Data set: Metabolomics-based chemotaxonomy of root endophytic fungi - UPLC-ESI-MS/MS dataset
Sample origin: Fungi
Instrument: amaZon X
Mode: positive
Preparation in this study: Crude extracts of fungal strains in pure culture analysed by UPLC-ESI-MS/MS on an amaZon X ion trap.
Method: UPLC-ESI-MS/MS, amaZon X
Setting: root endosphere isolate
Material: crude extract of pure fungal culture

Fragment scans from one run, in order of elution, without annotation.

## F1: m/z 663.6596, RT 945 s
│ mass/charge │ rel. int. │
│ 661.379 │ 2 │
│ 647.481 │ 2 │
│ 608.485 │ 2 │
│ 608.261 │ 25 │
│ 607.333 │ 100 │
│ 553.197 │ 3 │
│ 552.700 │ 2 │
│ 552.281 │ 32 │
│ 551.276 │ 74 │
│ 550.359 │ 2 │
│ 549.281 │ 6 │
│ 543.332 │ 2 │
│ 497.257 │ 3 │
│ 496.245 │ 16 │
│ 495.249 │ 27 │
│ 449.220 │ 2 │
│ 336.172 │ 3 │
│ 297.326 │ 2 │

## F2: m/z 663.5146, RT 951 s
│ mass/charge │ rel. int. │
│ 661.405 │ 8 │
│ 608.300 │ 39 │
│ 607.282 │ 100 │
│ 552.308 │ 35 │
│ 551.297 │ 97 │
│ 550.302 │ 9 │
│ 549.258 │ 21 │
│ 544.361 │ 4 │
│ 543.439 │ 13 │
│ 496.252 │ 21 │
│ 495.210 │ 24 │
│ 489.511 │ 3 │
│ 489.236 │ 8 │
│ 481.257 │ 4 │
│ 449.081 │ 4 │
│ 405.198 │ 5 │
│ 337.179 │ 6 │
│ 336.138 │ 15 │

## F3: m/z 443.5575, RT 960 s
│ mass/charge │ rel. int. │
│ 427.320 │ 100 │
│ 426.270 │ 15 │
│ 425.263 │ 16 │
│ 424.249 │ 28 │
│ 401.244 │ 25 │
│ 399.180 │ 22 │
│ 397.186 │ 25 │
│ 385.196 │ 38 │
│ 384.349 │ 20 │
│ 383.289 │ 23 │
│ 379.172 │ 15 │
│ 311.225 │ 30 │
│ 306.913 │ 19 │
│ 271.148 │ 20 │
│ 261.059 │ 38 │
│ 247.060 │ 18 │
│ 226.864 │ 22 │
│ 159.098 │ 19 │

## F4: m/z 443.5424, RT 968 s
│ mass/charge │ rel. int. │
│ 441.366 │ 44 │
│ 427.378 │ 21 │
│ 427.142 │ 15 │
│ 425.260 │ 43 │
│ 423.322 │ 19 │
│ 399.116 │ 24 │
│ 397.083 │ 27 │
│ 385.225 │ 73 │
│ 382.320 │ 16 │
│ 367.246 │ 23 │
│ 315.111 │ 21 │
│ 311.170 │ 30 │
│ 308.933 │ 19 │
│ 283.074 │ 25 │
│ 275.808 │ 22 │
│ 261.065 │ 100 │
│ 247.214 │ 17 │
│ 217.156 │ 19 │

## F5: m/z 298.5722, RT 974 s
│ mass/charge │ rel. int. │
│ 270.227 │ 100 │
│ 268.178 │ 64 │
│ 254.182 │ 32 │
│ 253.833 │ 33 │
│ 252.833 │ 15 │
│ 219.114 │ 28 │
│ 210.062 │ 3 │
│ 206.771 │ 75 │
│ 103.012 │ 54 │

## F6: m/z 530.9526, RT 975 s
│ mass/charge │ rel. int. │
│ 529.345 │ 45 │
│ 515.363 │ 35 │
│ 513.293 │ 35 │
│ 512.433 │ 49 │
│ 511.368 │ 34 │
│ 494.381 │ 56 │
│ 493.378 │ 100 │
│ 488.295 │ 35 │
│ 485.284 │ 43 │
│ 483.170 │ 30 │
│ 482.378 │ 25 │
│ 473.301 │ 26 │
│ 469.242 │ 32 │
│ 435.370 │ 31 │
│ 349.160 │ 57 │
│ 342.174 │ 24 │
│ 275.164 │ 24 │
│ 273.117 │ 27 │

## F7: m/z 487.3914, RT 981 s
│ mass/charge │ rel. int. │
│ 485.323 │ 75 │
│ 471.176 │ 52 │
│ 469.311 │ 25 │
│ 467.291 │ 28 │
│ 443.228 │ 19 │
│ 441.258 │ 16 │
│ 440.127 │ 17 │
│ 429.202 │ 72 │
│ 413.289 │ 22 │
│ 315.145 │ 25 │
│ 305.119 │ 100 │
│ 293.197 │ 36 │
│ 275.180 │ 46 │
│ 264.111 │ 25 │
│ 239.174 │ 19 │
│ 229.142 │ 23 │
│ 183.053 │ 15 │
│ 177.068 │ 19 │

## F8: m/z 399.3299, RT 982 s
│ mass/charge │ rel. int. │
│ 397.264 │ 30 │
│ 381.267 │ 28 │
│ 380.255 │ 18 │
│ 355.080 │ 21 │
│ 354.182 │ 15 │
│ 341.224 │ 50 │
│ 340.176 │ 19 │
│ 311.248 │ 80 │
│ 299.143 │ 100 │
│ 296.333 │ 17 │
│ 283.092 │ 18 │
│ 271.201 │ 21 │
│ 266.117 │ 14 │
│ 217.146 │ 23 │
│ 198.968 │ 22 │
│ 170.142 │ 14 │
│ 147.006 │ 33 │
│ 121.005 │ 16 │

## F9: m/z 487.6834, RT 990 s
│ mass/charge │ rel. int. │
│ 485.375 │ 41 │
│ 471.277 │ 26 │
│ 470.995 │ 21 │
│ 470.262 │ 43 │
│ 469.375 │ 35 │
│ 468.359 │ 18 │
│ 443.216 │ 20 │
│ 441.291 │ 25 │
│ 431.242 │ 19 │
│ 430.241 │ 39 │
│ 429.350 │ 100 │
│ 427.386 │ 19 │
│ 426.447 │ 48 │
│ 388.054 │ 16 │
│ 360.124 │ 14 │
│ 305.046 │ 71 │
│ 264.063 │ 33 │
│ 221.022 │ 14 │

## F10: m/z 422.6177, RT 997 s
│ mass/charge │ rel. int. │
│ 378.270 │ 6 │
│ 377.264 │ 16 │
│ 352.334 │ 5 │
│ 351.262 │ 6 │
│ 350.282 │ 8 │
│ 338.283 │ 10 │
│ 337.259 │ 42 │
│ 336.241 │ 100 │
│ 323.292 │ 6 │
│ 322.264 │ 13 │
│ 321.128 │ 9 │
│ 297.229 │ 6 │
│ 296.208 │ 7 │
│ 271.076 │ 5 │
│ 195.086 │ 9 │
│ 148.094 │ 11 │
│ 135.158 │ 8 │
│ 134.092 │ 58 │

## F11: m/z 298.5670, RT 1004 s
│ mass/charge │ rel. int. │
│ 270.334 │ 65 │
│ 268.233 │ 90 │
│ 253.085 │ 100 │
│ 250.805 │ 62 │
│ 239.116 │ 23 │
│ 219.990 │ 15 │
│ 219.084 │ 51 │
│ 142.959 │ 23 │

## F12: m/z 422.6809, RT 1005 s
│ mass/charge │ rel. int. │
│ 406.296 │ 2 │
│ 377.275 │ 5 │
│ 376.970 │ 2 │
│ 352.130 │ 2 │
│ 351.282 │ 7 │
│ 350.320 │ 8 │
│ 338.237 │ 6 │
│ 337.270 │ 34 │
│ 336.242 │ 100 │
│ 323.300 │ 3 │
│ 322.218 │ 12 │
│ 321.119 │ 3 │
│ 297.191 │ 2 │
│ 296.187 │ 6 │
│ 195.107 │ 3 │
│ 148.110 │ 13 │
│ 135.089 │ 3 │
│ 134.128 │ 27 │

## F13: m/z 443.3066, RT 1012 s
│ mass/charge │ rel. int. │
│ 441.259 │ 45 │
│ 427.247 │ 44 │
│ 426.163 │ 41 │
│ 425.097 │ 33 │
│ 424.187 │ 22 │
│ 397.291 │ 48 │
│ 385.291 │ 100 │
│ 372.273 │ 25 │
│ 352.241 │ 22 │
│ 311.310 │ 58 │
│ 306.812 │ 24 │
│ 301.178 │ 21 │
│ 263.224 │ 27 │
│ 261.110 │ 69 │
│ 247.284 │ 22 │
│ 242.178 │ 26 │
│ 201.235 │ 48 │
│ 161.138 │ 24 │

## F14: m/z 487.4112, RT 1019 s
│ mass/charge │ rel. int. │
│ 485.397 │ 66 │
│ 471.272 │ 25 │
│ 470.023 │ 20 │
│ 469.289 │ 51 │
│ 468.286 │ 23 │
│ 441.189 │ 29 │
│ 439.210 │ 22 │
│ 429.329 │ 100 │
│ 426.393 │ 20 │
│ 376.156 │ 21 │
│ 359.234 │ 29 │
│ 334.248 │ 21 │
│ 315.142 │ 23 │
│ 305.116 │ 42 │
│ 276.115 │ 18 │
│ 264.194 │ 19 │
│ 264.020 │ 22 │
│ 261.153 │ 20 │

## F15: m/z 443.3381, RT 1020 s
│ mass/charge │ rel. int. │
│ 441.294 │ 45 │
│ 427.197 │ 34 │
│ 426.275 │ 46 │
│ 425.191 │ 25 │
│ 399.190 │ 40 │
│ 397.078 │ 36 │
│ 385.305 │ 77 │
│ 383.300 │ 29 │
│ 375.201 │ 22 │
│ 357.141 │ 32 │
│ 344.082 │ 22 │
│ 331.178 │ 25 │
│ 295.101 │ 27 │
│ 283.054 │ 22 │
│ 275.841 │ 36 │
│ 261.128 │ 100 │
│ 215.028 │ 26 │
│ 201.155 │ 26 │

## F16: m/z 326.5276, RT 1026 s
│ mass/charge │ rel. int. │
│ 301.867 │ 1 │
│ 271.130 │ 1 │
│ 249.897 │ 1 │
│ 197.022 │ 1 │
│ 195.178 │ 2 │
│ 194.189 │ 2 │
│ 187.197 │ 12 │
│ 186.200 │ 100 │
│ 184.173 │ 10 │
│ 158.955 │ 2 │
│ 156.206 │ 1 │
│ 150.991 │ 2 │

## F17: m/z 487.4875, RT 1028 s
│ mass/charge │ rel. int. │
│ 485.278 │ 83 │
│ 471.252 │ 98 │
│ 469.288 │ 22 │
│ 468.319 │ 31 │
│ 453.275 │ 24 │
│ 441.333 │ 30 │
│ 441.112 │ 29 │
│ 439.179 │ 22 │
│ 437.221 │ 30 │
│ 431.311 │ 47 │
│ 429.358 │ 69 │
│ 373.244 │ 24 │
│ 343.233 │ 29 │
│ 315.151 │ 22 │
│ 305.090 │ 100 │
│ 285.161 │ 22 │
│ 264.114 │ 46 │
│ 207.096 │ 22 │

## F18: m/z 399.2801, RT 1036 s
│ mass/charge │ rel. int. │
│ 384.168 │ 30 │
│ 382.278 │ 33 │
│ 381.155 │ 36 │
│ 380.255 │ 30 │
│ 352.745 │ 17 │
│ 343.095 │ 17 │
│ 341.183 │ 41 │
│ 313.102 │ 18 │
│ 311.289 │ 81 │
│ 306.272 │ 17 │
│ 299.064 │ 100 │
│ 296.252 │ 33 │
│ 283.336 │ 21 │
│ 243.851 │ 17 │
│ 217.020 │ 31 │
│ 199.149 │ 19 │
│ 175.053 │ 19 │
│ 146.995 │ 16 │

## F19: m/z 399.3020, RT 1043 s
│ mass/charge │ rel. int. │
│ 397.357 │ 43 │
│ 383.120 │ 29 │
│ 380.273 │ 53 │
│ 376.453 │ 29 │
│ 353.175 │ 39 │
│ 341.322 │ 82 │
│ 341.149 │ 99 │
│ 337.185 │ 28 │
│ 311.207 │ 97 │
│ 299.090 │ 100 │
│ 297.241 │ 33 │
│ 296.223 │ 47 │
│ 283.250 │ 63 │
│ 242.751 │ 35 │
│ 217.092 │ 43 │
│ 199.004 │ 29 │
│ 147.054 │ 55 │
│ 130.157 │ 43 │

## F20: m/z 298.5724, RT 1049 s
│ mass/charge │ rel. int. │
│ 281.241 │ 74 │
│ 279.282 │ 7 │
│ 279.053 │ 33 │
│ 269.280 │ 68 │
│ 265.054 │ 100 │
│ 238.990 │ 79 │

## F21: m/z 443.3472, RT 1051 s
│ mass/charge │ rel. int. │
│ 441.359 │ 40 │
│ 427.254 │ 29 │
│ 425.239 │ 45 │
│ 399.038 │ 31 │
│ 397.205 │ 35 │
│ 396.896 │ 28 │
│ 387.233 │ 25 │
│ 385.292 │ 57 │
│ 383.233 │ 45 │
│ 359.741 │ 26 │
│ 357.103 │ 42 │
│ 311.275 │ 29 │
│ 309.333 │ 23 │
│ 306.825 │ 66 │
│ 301.144 │ 42 │
│ 271.120 │ 44 │
│ 261.061 │ 100 │
│ 187.076 │ 22 │

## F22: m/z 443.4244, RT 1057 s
│ mass/charge │ rel. int. │
│ 426.262 │ 58 │
│ 425.148 │ 44 │
│ 424.419 │ 73 │
│ 423.373 │ 75 │
│ 399.196 │ 85 │
│ 398.809 │ 44 │
│ 397.174 │ 76 │
│ 387.145 │ 45 │
│ 385.251 │ 82 │
│ 384.271 │ 80 │
│ 383.286 │ 57 │
│ 374.793 │ 51 │
│ 325.322 │ 44 │
│ 311.266 │ 100 │
│ 306.811 │ 66 │
│ 261.151 │ 85 │
│ 229.071 │ 40 │
│ 226.921 │ 55 │

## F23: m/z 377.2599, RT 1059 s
│ mass/charge │ rel. int. │
│ 358.128 │ 11 │
│ 357.073 │ 18 │
│ 335.264 │ 21 │
│ 321.084 │ 19 │
│ 308.748 │ 16 │
│ 307.254 │ 19 │
│ 297.292 │ 17 │
│ 295.189 │ 13 │
│ 293.198 │ 100 │
│ 253.124 │ 22 │
│ 251.102 │ 45 │
│ 237.117 │ 16 │
│ 227.014 │ 14 │
│ 223.128 │ 12 │
│ 209.083 │ 15 │
│ 183.061 │ 16 │
│ 171.071 │ 14 │
│ 157.105 │ 13 │

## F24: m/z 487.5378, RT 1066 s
│ mass/charge │ rel. int. │
│ 485.308 │ 49 │
│ 476.259 │ 30 │
│ 471.282 │ 100 │
│ 468.307 │ 38 │
│ 465.428 │ 48 │
│ 462.671 │ 37 │
│ 445.152 │ 55 │
│ 441.156 │ 43 │
│ 440.145 │ 42 │
│ 431.293 │ 39 │
│ 429.288 │ 43 │
│ 407.169 │ 30 │
│ 339.129 │ 38 │
│ 331.075 │ 37 │
│ 305.080 │ 58 │
│ 265.155 │ 29 │
│ 175.103 │ 41 │
│ 163.186 │ 29 │

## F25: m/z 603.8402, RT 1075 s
│ mass/charge │ rel. int. │
│ 599.183 │ 86 │
│ 593.530 │ 59 │
│ 587.292 │ 78 │
│ 586.765 │ 60 │
│ 585.846 │ 64 │
│ 585.433 │ 78 │
│ 584.485 │ 87 │
│ 584.169 │ 62 │
│ 563.957 │ 57 │
│ 562.877 │ 59 │
│ 559.401 │ 63 │
│ 543.185 │ 79 │
│ 531.355 │ 65 │
│ 447.368 │ 57 │
│ 339.296 │ 70 │
│ 266.199 │ 98 │
│ 265.265 │ 75 │
│ 265.124 │ 100 │

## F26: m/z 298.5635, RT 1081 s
│ mass/charge │ rel. int. │
│ 296.087 │ 26 │
│ 285.834 │ 40 │
│ 279.053 │ 26 │
│ 266.896 │ 27 │
│ 255.130 │ 27 │
│ 254.085 │ 62 │
│ 250.959 │ 29 │
│ 242.178 │ 32 │
│ 239.115 │ 31 │
│ 227.179 │ 30 │
│ 198.991 │ 35 │
│ 185.147 │ 36 │
│ 183.211 │ 100 │
│ 182.897 │ 30 │
│ 172.147 │ 31 │
│ 169.024 │ 31 │
│ 139.022 │ 55 │
│ 111.021 │ 28 │

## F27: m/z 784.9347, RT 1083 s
│ mass/charge │ rel. int. │
│ 779.436 │ 50 │
│ 776.616 │ 96 │
│ 768.146 │ 61 │
│ 767.280 │ 46 │
│ 766.513 │ 51 │
│ 765.628 │ 79 │
│ 764.624 │ 100 │
│ 764.275 │ 49 │
│ 763.960 │ 40 │
│ 762.513 │ 71 │
│ 749.992 │ 44 │
│ 723.200 │ 50 │
│ 722.247 │ 43 │
│ 598.393 │ 69 │
│ 597.379 │ 49 │
│ 503.236 │ 42 │
│ 502.231 │ 42 │
│ 288.022 │ 41 │

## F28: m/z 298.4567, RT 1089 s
│ mass/charge │ rel. int. │
│ 293.772 │ 29 │
│ 283.053 │ 23 │
│ 281.294 │ 26 │
│ 281.177 │ 92 │
│ 279.110 │ 56 │
│ 278.043 │ 64 │
│ 263.297 │ 32 │
│ 261.238 │ 100 │
│ 257.856 │ 56 │
│ 255.310 │ 27 │
│ 209.084 │ 58 │
│ 199.928 │ 25 │
│ 199.154 │ 26 │
│ 198.873 │ 31 │
│ 181.834 │ 71 │
│ 180.147 │ 30 │
│ 155.053 │ 34 │
│ 138.991 │ 42 │

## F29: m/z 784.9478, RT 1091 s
│ mass/charge │ rel. int. │
│ 779.813 │ 38 │
│ 774.472 │ 35 │
│ 770.486 │ 35 │
│ 767.781 │ 100 │
│ 766.287 │ 67 │
│ 764.642 │ 54 │
│ 761.484 │ 38 │
│ 723.466 │ 43 │
│ 721.366 │ 40 │
│ 720.116 │ 70 │
│ 710.147 │ 45 │
│ 707.022 │ 38 │
│ 705.597 │ 54 │
│ 702.410 │ 46 │
│ 601.429 │ 42 │
│ 502.363 │ 59 │
│ 497.116 │ 66 │
│ 323.084 │ 35 │

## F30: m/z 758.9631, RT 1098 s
│ mass/charge │ rel. int. │
│ 740.822 │ 100 │
│ 739.628 │ 91 │
│ 735.835 │ 50 │
│ 719.117 │ 71 │
│ 717.785 │ 75 │
│ 713.648 │ 54 │
│ 712.219 │ 51 │
│ 711.553 │ 61 │
│ 696.097 │ 60 │
│ 679.679 │ 51 │
│ 679.238 │ 47 │
│ 678.184 │ 50 │
│ 677.318 │ 51 │
│ 502.925 │ 75 │
│ 502.237 │ 58 │
│ 430.973 │ 51 │
│ 430.133 │ 50 │
│ 429.005 │ 51 │

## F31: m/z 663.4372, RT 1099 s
│ mass/charge │ rel. int. │
│ 661.354 │ 6 │
│ 618.487 │ 5 │
│ 608.260 │ 11 │
│ 607.326 │ 50 │
│ 583.324 │ 5 │
│ 552.327 │ 11 │
│ 551.307 │ 40 │
│ 550.355 │ 6 │
│ 549.277 │ 27 │
│ 545.274 │ 6 │
│ 544.308 │ 26 │
│ 543.374 │ 100 │
│ 496.313 │ 14 │
│ 495.234 │ 17 │
│ 450.231 │ 6 │
│ 449.226 │ 6 │
│ 337.213 │ 5 │
│ 336.128 │ 15 │

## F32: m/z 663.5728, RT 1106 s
│ mass/charge │ rel. int. │
│ 648.333 │ 5 │
│ 647.364 │ 9 │
│ 608.297 │ 13 │
│ 607.331 │ 36 │
│ 584.299 │ 5 │
│ 583.247 │ 5 │
│ 569.888 │ 4 │
│ 552.385 │ 6 │
│ 551.315 │ 31 │
│ 550.272 │ 5 │
│ 549.286 │ 13 │
│ 545.387 │ 8 │
│ 544.325 │ 26 │
│ 543.346 │ 100 │
│ 496.259 │ 10 │
│ 495.236 │ 7 │
│ 407.249 │ 4 │
│ 336.088 │ 14 │

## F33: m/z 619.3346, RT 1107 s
│ mass/charge │ rel. int. │
│ 602.284 │ 3 │
│ 600.247 │ 3 │
│ 598.918 │ 3 │
│ 581.504 │ 3 │
│ 576.967 │ 3 │
│ 574.483 │ 4 │
│ 573.647 │ 3 │
│ 540.140 │ 4 │
│ 539.270 │ 13 │
│ 521.593 │ 3 │
│ 519.927 │ 3 │
│ 518.702 │ 3 │
│ 506.706 │ 3 │
│ 501.273 │ 8 │
│ 500.314 │ 23 │
│ 499.292 │ 100 │
│ 455.366 │ 4 │
│ 282.997 │ 5 │

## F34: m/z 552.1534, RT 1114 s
│ mass/charge │ rel. int. │
│ 533.200 │ 15 │
│ 523.541 │ 9 │
│ 522.952 │ 15 │
│ 496.738 │ 8 │
│ 496.042 │ 10 │
│ 495.704 │ 7 │
│ 495.141 │ 8 │
│ 493.703 │ 12 │
│ 493.297 │ 8 │
│ 492.391 │ 10 │
│ 492.125 │ 15 │
│ 491.817 │ 18 │
│ 491.361 │ 10 │
│ 491.036 │ 13 │
│ 473.237 │ 10 │
│ 453.082 │ 8 │
│ 362.890 │ 12 │
│ 361.850 │ 100 │

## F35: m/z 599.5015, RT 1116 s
│ mass/charge │ rel. int. │
│ 590.928 │ 39 │
│ 589.805 │ 39 │
│ 581.590 │ 41 │
│ 580.550 │ 46 │
│ 580.086 │ 100 │
│ 573.380 │ 50 │
│ 572.701 │ 53 │
│ 571.742 │ 39 │
│ 552.957 │ 65 │
│ 552.594 │ 39 │
│ 549.084 │ 40 │
│ 540.651 │ 54 │
│ 540.251 │ 44 │
│ 528.061 │ 40 │
│ 521.255 │ 48 │
│ 519.157 │ 44 │
│ 505.880 │ 44 │
│ 357.118 │ 59 │

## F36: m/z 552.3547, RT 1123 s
│ mass/charge │ rel. int. │
│ 534.319 │ 14 │
│ 523.681 │ 19 │
│ 523.370 │ 30 │
│ 504.784 │ 10 │
│ 495.060 │ 10 │
│ 493.990 │ 11 │
│ 493.067 │ 19 │
│ 492.178 │ 23 │
│ 491.819 │ 9 │
│ 491.497 │ 30 │
│ 490.663 │ 16 │
│ 490.347 │ 11 │
│ 490.061 │ 10 │
│ 489.728 │ 17 │
│ 473.125 │ 9 │
│ 362.878 │ 11 │
│ 361.865 │ 100 │
│ 359.962 │ 17 │

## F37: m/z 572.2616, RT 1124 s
│ mass/charge │ rel. int. │
│ 552.726 │ 37 │
│ 535.603 │ 18 │
│ 535.211 │ 24 │
│ 534.897 │ 17 │
│ 534.002 │ 23 │
│ 532.946 │ 27 │
│ 532.608 │ 21 │
│ 531.979 │ 20 │
│ 531.671 │ 16 │
│ 531.441 │ 22 │
│ 527.715 │ 16 │
│ 525.706 │ 20 │
│ 524.879 │ 15 │
│ 513.705 │ 87 │
│ 513.389 │ 16 │
│ 512.712 │ 100 │
│ 511.696 │ 34 │
│ 504.705 │ 13 │

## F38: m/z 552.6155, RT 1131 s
│ mass/charge │ rel. int. │
│ 534.233 │ 25 │
│ 524.544 │ 12 │
│ 523.785 │ 22 │
│ 523.258 │ 26 │
│ 521.752 │ 19 │
│ 500.337 │ 13 │
│ 495.287 │ 19 │
│ 494.376 │ 18 │
│ 494.041 │ 19 │
│ 492.960 │ 32 │
│ 492.535 │ 18 │
│ 492.190 │ 16 │
│ 491.889 │ 14 │
│ 491.251 │ 23 │
│ 490.875 │ 14 │
│ 490.424 │ 12 │
│ 471.687 │ 12 │
│ 361.871 │ 100 │

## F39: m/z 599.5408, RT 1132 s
│ mass/charge │ rel. int. │
│ 584.461 │ 55 │
│ 584.115 │ 45 │
│ 579.947 │ 74 │
│ 577.175 │ 68 │
│ 574.711 │ 44 │
│ 572.271 │ 44 │
│ 568.628 │ 100 │
│ 568.321 │ 53 │
│ 555.349 │ 62 │
│ 555.179 │ 67 │
│ 554.883 │ 73 │
│ 552.743 │ 60 │
│ 540.487 │ 52 │
│ 540.064 │ 43 │
│ 531.750 │ 59 │
│ 522.804 │ 61 │
│ 506.991 │ 72 │
│ 474.211 │ 49 │

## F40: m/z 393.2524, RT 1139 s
│ mass/charge │ rel. int. │
│ 377.128 │ 16 │
│ 376.149 │ 12 │
│ 375.212 │ 21 │
│ 374.828 │ 10 │
│ 371.178 │ 11 │
│ 370.056 │ 10 │
│ 348.262 │ 16 │
│ 335.293 │ 9 │
│ 335.124 │ 13 │
│ 334.113 │ 13 │
│ 269.114 │ 37 │
│ 268.108 │ 100 │
│ 267.071 │ 16 │
│ 266.148 │ 10 │
│ 251.091 │ 18 │
│ 250.247 │ 12 │
│ 199.039 │ 16 │
│ 191.803 │ 11 │

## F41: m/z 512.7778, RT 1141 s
│ mass/charge │ rel. int. │
│ 509.283 │ 56 │
│ 506.319 │ 59 │
│ 505.882 │ 46 │
│ 505.401 │ 73 │
│ 504.331 │ 60 │
│ 503.552 │ 48 │
│ 499.301 │ 48 │
│ 494.893 │ 100 │
│ 494.221 │ 59 │
│ 493.780 │ 55 │
│ 493.123 │ 76 │
│ 492.770 │ 55 │
│ 492.064 │ 67 │
│ 491.013 │ 50 │
│ 490.321 │ 48 │
│ 488.069 │ 62 │
│ 486.447 │ 52 │
│ 453.175 │ 45 │

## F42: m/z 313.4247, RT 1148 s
│ mass/charge │ rel. int. │
│ 296.269 │ 62 │
│ 295.173 │ 74 │
│ 294.140 │ 54 │
│ 282.146 │ 18 │
│ 271.022 │ 24 │
│ 269.055 │ 38 │
│ 257.234 │ 96 │
│ 254.141 │ 24 │
│ 253.099 │ 100 │
│ 239.061 │ 41 │
│ 230.053 │ 24 │
│ 228.026 │ 29 │
│ 222.272 │ 40 │
│ 221.241 │ 20 │
│ 211.084 │ 38 │
│ 203.115 │ 34 │
│ 187.210 │ 19 │
│ 137.967 │ 39 │

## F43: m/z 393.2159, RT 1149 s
│ mass/charge │ rel. int. │
│ 376.283 │ 25 │
│ 375.147 │ 15 │
│ 370.759 │ 14 │
│ 369.367 │ 19 │
│ 332.043 │ 28 │
│ 307.191 │ 21 │
│ 283.187 │ 19 │
│ 278.347 │ 14 │
│ 269.141 │ 54 │
│ 268.119 │ 100 │
│ 267.037 │ 19 │
│ 252.178 │ 25 │
│ 251.197 │ 21 │
│ 209.003 │ 38 │
│ 206.866 │ 41 │
│ 187.022 │ 14 │
│ 173.061 │ 20 │
│ 149.030 │ 15 │

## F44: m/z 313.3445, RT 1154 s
│ mass/charge │ rel. int. │
│ 293.119 │ 24 │
│ 285.158 │ 26 │
│ 271.741 │ 32 │
│ 269.712 │ 48 │
│ 265.147 │ 31 │
│ 257.216 │ 100 │
│ 240.178 │ 21 │
│ 227.136 │ 52 │
│ 217.177 │ 24 │
│ 211.022 │ 35 │
│ 206.178 │ 34 │
│ 172.052 │ 16 │
│ 163.178 │ 21 │
│ 137.073 │ 54 │
│ 125.169 │ 18 │
│ 124.051 │ 26 │
│ 123.064 │ 77 │
│ 103.141 │ 17 │

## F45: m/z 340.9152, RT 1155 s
│ mass/charge │ rel. int. │
│ 330.834 │ 27 │
│ 323.264 │ 67 │
│ 322.160 │ 69 │
│ 296.242 │ 81 │
│ 285.184 │ 36 │
│ 282.272 │ 53 │
│ 281.109 │ 100 │
│ 278.865 │ 38 │
│ 271.116 │ 68 │
│ 268.021 │ 29 │
│ 265.148 │ 60 │
│ 241.170 │ 39 │
│ 214.125 │ 43 │
│ 208.866 │ 36 │
│ 202.990 │ 25 │
│ 151.072 │ 44 │
│ 135.065 │ 40 │
│ 117.106 │ 32 │

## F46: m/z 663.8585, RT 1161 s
│ mass/charge │ rel. int. │
│ 660.960 │ 3 │
│ 657.334 │ 3 │
│ 648.709 │ 6 │
│ 647.298 │ 5 │
│ 630.178 │ 5 │
│ 608.304 │ 44 │
│ 607.794 │ 3 │
│ 607.480 │ 9 │
│ 607.275 │ 82 │
│ 553.336 │ 6 │
│ 552.938 │ 9 │
│ 552.285 │ 31 │
│ 551.239 │ 100 │
│ 496.213 │ 19 │
│ 495.205 │ 15 │
│ 449.241 │ 4 │
│ 400.460 │ 4 │
│ 355.959 │ 4 │

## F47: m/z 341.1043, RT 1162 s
│ mass/charge │ rel. int. │
│ 338.060 │ 66 │
│ 337.803 │ 85 │
│ 324.959 │ 50 │
│ 323.334 │ 45 │
│ 322.058 │ 53 │
│ 314.846 │ 35 │
│ 314.057 │ 56 │
│ 313.772 │ 43 │
│ 312.147 │ 31 │
│ 297.214 │ 42 │
│ 296.990 │ 25 │
│ 265.174 │ 100 │
│ 217.178 │ 44 │
│ 205.152 │ 23 │
│ 204.896 │ 21 │
│ 126.856 │ 18 │
│ 123.116 │ 31 │
│ 109.073 │ 65 │
